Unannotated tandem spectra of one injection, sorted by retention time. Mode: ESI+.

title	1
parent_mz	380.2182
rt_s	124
m/e, RA
83.0619, 7
86.0975, 7
110.0700, 9
136.0765, 6
140.0695, 7
150.0551, 7
171.1529, 10
182.0822, 8
202.0936, 5
234.1235, 100
235.1277, 22
260.1040, 16

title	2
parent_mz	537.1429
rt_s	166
m/e, RA
187.0069, 13
205.0176, 100
206.0211, 13
223.0284, 67
224.0323, 8
241.0387, 26
242.0435, 3
371.0803, 42
372.0836, 9
389.0900, 9

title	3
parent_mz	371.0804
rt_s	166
m/e, RA
86.0972, 6
120.0807, 5
129.0656, 8
132.1019, 4
136.0751, 4
161.0282, 3
169.1343, 3
187.0070, 62
196.1442, 12
197.1283, 13
205.0176, 100
206.0204, 12
207.0213, 3
214.1557, 6
223.0284, 62
224.0339, 6
241.0385, 15
242.0423, 3

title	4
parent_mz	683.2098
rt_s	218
m/e, RA
86.0989, 7
120.0809, 5
136.0772, 4
166.0890, 4
229.1531, 8
270.1064, 4
295.0987, 5
343.1665, 5
353.1012, 100
354.1036, 22
355.1122, 5
360.9993, 5
371.1584, 3
383.1242, 5
464.2186, 24
465.2227, 6
562.1876, 4
589.3029, 16

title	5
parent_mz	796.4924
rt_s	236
m/e, RA
169.1345, 45
197.1293, 32
242.1507, 15
254.1494, 23
311.1715, 35
325.1878, 14
339.2040, 14
396.2606, 32
410.2771, 16
424.2565, 42
438.2716, 19
552.3151, 24
555.3505, 100
556.3553, 37
637.4039, 14
665.3958, 31
666.4016, 15
796.4934, 75

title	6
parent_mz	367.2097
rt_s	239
m/e, RA
84.0823, 9
93.0698, 5
105.0706, 7
107.0842, 5
110.0696, 8
129.0690, 5
134.0971, 11
137.0599, 7
156.1010, 6
157.1033, 8
173.0981, 6
180.1028, 5
185.0603, 8
255.1370, 8
270.1072, 12
349.2525, 6
365.1888, 7
367.2109, 100

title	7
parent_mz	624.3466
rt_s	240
m/e, RA
311.1388, 2
343.1656, 4
344.1731, 3
393.9725, 2
466.2342, 38
467.2400, 24
468.2463, 11
469.2503, 2
475.9937, 2
477.9880, 5
540.0059, 11
558.0165, 4
591.3179, 13
592.3197, 4
622.0284, 100

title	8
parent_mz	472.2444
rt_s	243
m/e, RA
124.0761, 3
166.0851, 2
168.0656, 8
180.1025, 100
181.1051, 12
303.1701, 13
304.1736, 2
347.1609, 20
348.1626, 5

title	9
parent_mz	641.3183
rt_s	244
m/e, RA
287.1414, 7
329.1508, 8
345.1455, 30
346.1527, 57
347.1592, 38
348.1642, 5
412.2262, 5
454.2311, 3
470.2298, 5
471.2364, 18
472.2433, 100
473.2470, 29
474.2517, 4
500.2386, 5
516.2365, 4
599.2823, 4
639.3026, 3
641.3170, 26

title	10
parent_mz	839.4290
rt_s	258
m/e, RA
120.0805, 55
159.0930, 55
272.1769, 25
274.1204, 44
300.1722, 23
304.1294, 44
322.1396, 32
387.2019, 20
391.1610, 47
409.1718, 43
549.2443, 29
559.2334, 35
567.2581, 43
577.2413, 100
578.2428, 27
595.2498, 39
690.3231, 35
708.3348, 45

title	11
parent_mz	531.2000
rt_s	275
m/e, RA
110.0722, 4
135.0853, 3
135.1164, 4
142.9387, 100
144.9371, 5
169.1342, 5
173.1348, 3
175.1467, 4
179.1082, 5
271.1738, 4
341.2431, 10
355.2657, 4
411.2509, 8
415.3221, 5
528.3068, 8
529.2355, 4
529.3098, 22
531.2005, 41

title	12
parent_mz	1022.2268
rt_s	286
m/e, RA
255.2133, 3
319.2348, 2
337.2527, 8
338.2547, 3
355.2640, 100
356.2686, 23
357.2727, 4
373.2743, 91
374.2773, 24
375.2833, 2
391.2873, 13
392.2908, 3
431.2795, 7
632.4122, 4
632.9127, 4

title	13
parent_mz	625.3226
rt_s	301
m/e, RA
142.9391, 3
393.9706, 3
455.9866, 2
475.9965, 3
477.9896, 4
540.0061, 12
541.0082, 2
558.0185, 4
622.0284, 100
623.0314, 26

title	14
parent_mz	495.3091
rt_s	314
m/e, RA
119.0874, 6
123.0453, 6
135.1157, 6
145.1033, 9
149.0594, 6
159.1207, 6
163.0756, 7
173.1384, 11
184.0744, 6
189.1253, 8
191.1078, 6
199.1474, 9
331.2298, 7
348.2900, 9
399.2184, 7
492.3338, 15
493.3625, 9
495.3087, 100

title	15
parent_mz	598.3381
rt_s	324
m/e, RA
146.0601, 23
147.0632, 4
162.0556, 100
163.0585, 10
190.0500, 38
191.0548, 4
208.0610, 44
209.0630, 5
337.2538, 4
355.2624, 6
555.2703, 2
573.2711, 3

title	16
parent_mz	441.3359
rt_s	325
m/e, RA
93.0722, 57
105.0689, 51
107.0881, 61
109.1007, 75
121.1002, 69
133.1015, 94
135.1159, 51
145.1014, 53
149.0965, 70
149.1337, 82
159.1182, 73
161.1340, 100
173.1330, 84
177.1632, 81
187.1496, 45
189.1628, 61
201.1635, 77
233.1559, 50

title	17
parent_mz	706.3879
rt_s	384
m/e, RA
229.0853, 2
336.1776, 2
373.2349, 1
477.2693, 1
519.3073, 1
572.1483, 1
593.3130, 1
704.3825, 2
706.3888, 100

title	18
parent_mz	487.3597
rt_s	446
m/e, RA
97.0664, 2
147.1179, 2
187.0411, 2
189.1635, 2
263.0504, 8
319.1111, 11
375.1748, 13
376.1774, 5
425.3450, 3
485.3187, 4
485.3582, 2
487.3598, 100

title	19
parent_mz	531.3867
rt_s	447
m/e, RA
93.0710, 6
529.3159, 5
529.3595, 6
531.3866, 100

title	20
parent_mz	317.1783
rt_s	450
m/e, RA
95.0875, 8
110.9767, 14
128.9861, 5
143.0375, 5
317.1802, 100

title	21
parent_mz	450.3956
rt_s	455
m/e, RA
109.1010, 6
137.0595, 100
138.0632, 8
151.0757, 18
389.3450, 8
390.3437, 5
421.2075, 13
431.2681, 6

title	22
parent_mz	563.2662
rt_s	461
m/e, RA
226.9572, 5
327.1694, 5
560.5151, 7
561.3954, 12
563.2657, 100

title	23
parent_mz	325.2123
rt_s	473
m/e, RA
122.1085, 5
237.1073, 5
239.0719, 8
271.0983, 5
285.1099, 6
323.1496, 13
325.2133, 100

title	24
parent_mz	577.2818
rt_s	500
m/e, RA
107.0853, 5
427.0668, 5
504.2520, 6
505.2631, 6
575.4194, 12
577.2816, 100

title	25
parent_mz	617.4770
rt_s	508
m/e, RA
290.9292, 6
319.2251, 100
320.2270, 25
321.2405, 71
322.2463, 9
331.9601, 8
393.9705, 24
395.9679, 8
413.9793, 12
415.9710, 10
455.9858, 19
475.9945, 22
477.9937, 28
540.0032, 72
541.0052, 6
558.0185, 25
615.4545, 13
617.4747, 36

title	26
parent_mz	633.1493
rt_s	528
m/e, RA
123.0408, 3
140.0750, 3
184.8869, 4
223.0983, 3
225.0590, 3
226.9604, 3
284.8104, 3
311.2976, 4
329.2431, 10
354.0793, 2
355.0752, 4
356.0752, 3
358.0697, 4
631.4265, 4
631.4814, 4
633.1486, 100

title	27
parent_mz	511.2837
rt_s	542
m/e, RA
128.9512, 6
142.9388, 100
184.8900, 10
256.2639, 42
257.2709, 10
262.8642, 5
283.2640, 43
284.2624, 6
284.8087, 6
311.2938, 7
509.2822, 6

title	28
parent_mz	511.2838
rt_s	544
m/e, RA
142.9388, 100
184.8915, 7
228.2354, 6
244.8445, 5
256.2652, 27
257.2629, 8
274.2715, 5
283.2621, 24
284.2664, 6

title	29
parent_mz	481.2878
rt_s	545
m/e, RA
128.9551, 3
184.8892, 11
242.8503, 3
481.2852, 100

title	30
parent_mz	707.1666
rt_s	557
m/e, RA
184.0732, 3
184.8891, 7
185.8890, 4
200.9534, 5
216.9232, 4
226.9530, 3
336.9272, 3
401.3004, 4
427.3154, 7
707.1664, 100

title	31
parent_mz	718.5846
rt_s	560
m/e, RA
184.0740, 58
254.2497, 11
266.2860, 8
267.2883, 3
272.2562, 3
282.2755, 3
284.2942, 32
285.2986, 5
302.3062, 5
520.5123, 22
521.5080, 9
536.5042, 4
538.5201, 100
539.5232, 40
540.5278, 8
556.5280, 54
557.5353, 27
558.5351, 6

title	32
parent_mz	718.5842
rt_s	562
m/e, RA
184.0737, 100
185.0754, 6
254.2464, 6
266.2865, 9
267.2854, 5
284.2947, 17
302.3092, 8
446.7075, 4
502.5047, 3
520.5116, 20
521.5187, 5
536.5038, 4
538.5205, 60
539.5229, 22
540.5317, 6
556.5286, 35
557.5303, 17
558.5345, 3

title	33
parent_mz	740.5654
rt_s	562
m/e, RA
125.0021, 3
146.9811, 10
158.9678, 3
184.0736, 18
184.8930, 4
200.9511, 5
226.9490, 3
255.1184, 3
336.9280, 3
401.2966, 3
537.5234, 4
578.5095, 4
683.5005, 10
684.4879, 4
737.1556, 3
737.5153, 3
738.5544, 10
740.5683, 100

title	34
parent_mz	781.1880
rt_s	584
m/e, RA
123.0432, 5
174.9533, 5
184.0743, 6
200.9523, 8
216.9256, 10
226.9521, 13
284.8114, 7
352.7986, 5
429.3301, 18
779.5042, 5
781.1882, 100

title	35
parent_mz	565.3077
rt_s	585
m/e, RA
226.9532, 3
281.2930, 4
282.2801, 10
283.2805, 3
298.3469, 3
299.3087, 2
300.3082, 2
310.3119, 11
311.3129, 2
312.3265, 2
327.3341, 2
429.3335, 100
430.3355, 26
431.3393, 3
562.4222, 3

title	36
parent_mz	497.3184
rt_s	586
m/e, RA
90.9765, 7
123.0427, 8
158.9643, 18
184.8905, 11
212.2340, 3
226.9493, 12
429.3325, 100
430.3345, 38
431.3338, 3
494.5688, 13
495.2612, 3

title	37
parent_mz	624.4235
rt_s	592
m/e, RA
226.9501, 2
393.9725, 2
413.9770, 2
475.9954, 2
477.9945, 5
540.0079, 11
558.0169, 3
622.0287, 100

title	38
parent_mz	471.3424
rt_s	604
m/e, RA
64.9789, 6
104.9924, 52
119.0078, 6
135.0036, 9
184.8884, 19
200.9520, 13
411.3247, 17
469.3836, 6
471.3410, 100

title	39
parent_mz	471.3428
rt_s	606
m/e, RA
104.9934, 36
132.9897, 5
184.8874, 8
200.9539, 20
411.3182, 7
469.3768, 10
471.3428, 100

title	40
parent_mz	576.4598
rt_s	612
m/e, RA
80.9502, 3
158.9629, 3
184.8883, 3
200.9556, 3
216.9242, 7
226.9527, 4
334.2364, 9
335.2422, 2
347.7876, 2
519.4407, 3
573.4897, 4
576.4614, 100

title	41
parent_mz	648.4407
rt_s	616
m/e, RA
123.0426, 4
158.9642, 6
184.8912, 4
216.9227, 8
218.9183, 5
226.9543, 12
237.1105, 4
457.3632, 22
645.4203, 4
645.4993, 5
648.4406, 100

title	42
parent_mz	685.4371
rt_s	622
m/e, RA
158.9639, 5
200.9534, 3
216.9233, 12
218.9209, 4
221.1153, 3
226.9529, 14
352.8934, 3
413.3398, 5
414.3427, 3
668.4417, 3
682.1313, 26
682.4641, 36
682.7977, 22
683.1288, 17
683.4251, 3
683.4686, 5
685.4359, 100

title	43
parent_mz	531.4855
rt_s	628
m/e, RA
90.9763, 4
123.0430, 1
128.9566, 1
132.9846, 1
158.9651, 12
190.9216, 1
191.0294, 1
200.9524, 4
226.9520, 5
529.4119, 1
531.4850, 100

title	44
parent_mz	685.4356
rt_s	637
m/e, RA
90.9764, 4
158.9625, 9
181.0848, 3
184.8908, 3
195.1018, 3
200.9546, 8
216.9232, 26
218.9204, 10
226.9541, 20
243.9379, 4
619.4749, 3
682.1920, 3
682.4574, 3
683.4380, 9
683.5402, 4
685.4351, 100

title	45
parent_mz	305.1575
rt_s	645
m/e, RA
213.2380, 5
249.1083, 8
305.1581, 100

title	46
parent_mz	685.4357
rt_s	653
m/e, RA
685.4357, 100

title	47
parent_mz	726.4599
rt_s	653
m/e, RA
685.4362, 100
686.4396, 49
687.4434, 11

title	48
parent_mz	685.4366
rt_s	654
m/e, RA
685.4359, 100

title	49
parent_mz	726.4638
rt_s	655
m/e, RA
685.4357, 100
686.4390, 48
687.4430, 13

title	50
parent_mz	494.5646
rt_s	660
m/e, RA
90.9774, 25
123.0421, 4
156.9889, 4
158.9640, 36
181.0858, 4
193.0834, 4
195.1010, 4
226.9515, 20
235.1300, 5
242.2871, 4
253.1092, 3
253.1404, 4
494.5646, 100

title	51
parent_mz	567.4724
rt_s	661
m/e, RA
90.9770, 10
158.9642, 22
226.9523, 30
267.2720, 3
268.2749, 1
282.2820, 2
283.2662, 3
284.2947, 8
298.3446, 1
310.3115, 1
311.2948, 8
312.3227, 4
362.9272, 4
564.6044, 27
565.3223, 2
565.4969, 2
565.6108, 16
567.4723, 100

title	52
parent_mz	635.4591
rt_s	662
m/e, RA
90.9774, 6
158.9652, 16
226.9514, 33
283.2631, 10
311.2948, 8
362.9267, 3
567.4731, 100
568.4769, 41
569.4757, 8
633.4965, 2

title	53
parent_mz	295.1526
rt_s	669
m/e, RA
90.9775, 100
158.9631, 18
179.0700, 13
180.0716, 5
226.9505, 9
237.1096, 19
293.1366, 7

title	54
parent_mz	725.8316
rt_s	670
m/e, RA
216.9256, 6
218.9198, 2
226.9511, 9
685.4362, 100
686.4408, 45
687.4415, 12
725.8278, 13

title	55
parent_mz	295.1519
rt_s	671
m/e, RA
90.9774, 100
158.9652, 34
179.0690, 15
186.2234, 5
195.1043, 4
226.9484, 6
235.0956, 7
235.1266, 5
237.1145, 12
293.1765, 5

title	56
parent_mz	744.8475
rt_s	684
m/e, RA
90.9770, 6
158.9627, 10
200.9522, 45
226.9503, 26
255.0570, 6
311.1453, 5
323.2022, 5
336.9297, 13
609.4783, 5
676.5864, 100
677.4414, 6
677.5857, 60
678.5897, 6
741.3922, 5
741.6740, 5
742.6677, 6

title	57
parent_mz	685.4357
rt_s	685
m/e, RA
80.9459, 1
90.9771, 3
123.0421, 1
158.9638, 3
181.0807, 1
197.0786, 1
200.9530, 1
216.9246, 6
218.9189, 3
226.9533, 6
235.1370, 1
346.2404, 1
683.4263, 2
683.6276, 3
685.4370, 100

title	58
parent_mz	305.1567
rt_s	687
m/e, RA
91.0559, 11
212.2370, 5
249.1094, 12
303.1399, 6
305.1572, 100

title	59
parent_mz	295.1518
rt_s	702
m/e, RA
90.9777, 100
158.9646, 21
179.0677, 18
195.0989, 5
226.9504, 16
235.0940, 10
235.1278, 6
237.1120, 20

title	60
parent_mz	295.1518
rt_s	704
m/e, RA
90.9774, 100
158.9632, 29
179.0680, 20
186.2228, 5
226.9533, 15
237.1088, 17
293.1366, 13

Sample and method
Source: Mus musculus
Instrument: maXis
Run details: treatment: Salmonella infection; extract: 50% methanol; material: feces; time: day 10; sex: female; health: healthy; method: C18 reverse phase, positive ESI, Bruker maXis Impact
Title: SEED - Mouse Fecal Samples
Tags: mouse, fecal, CMI, SEED
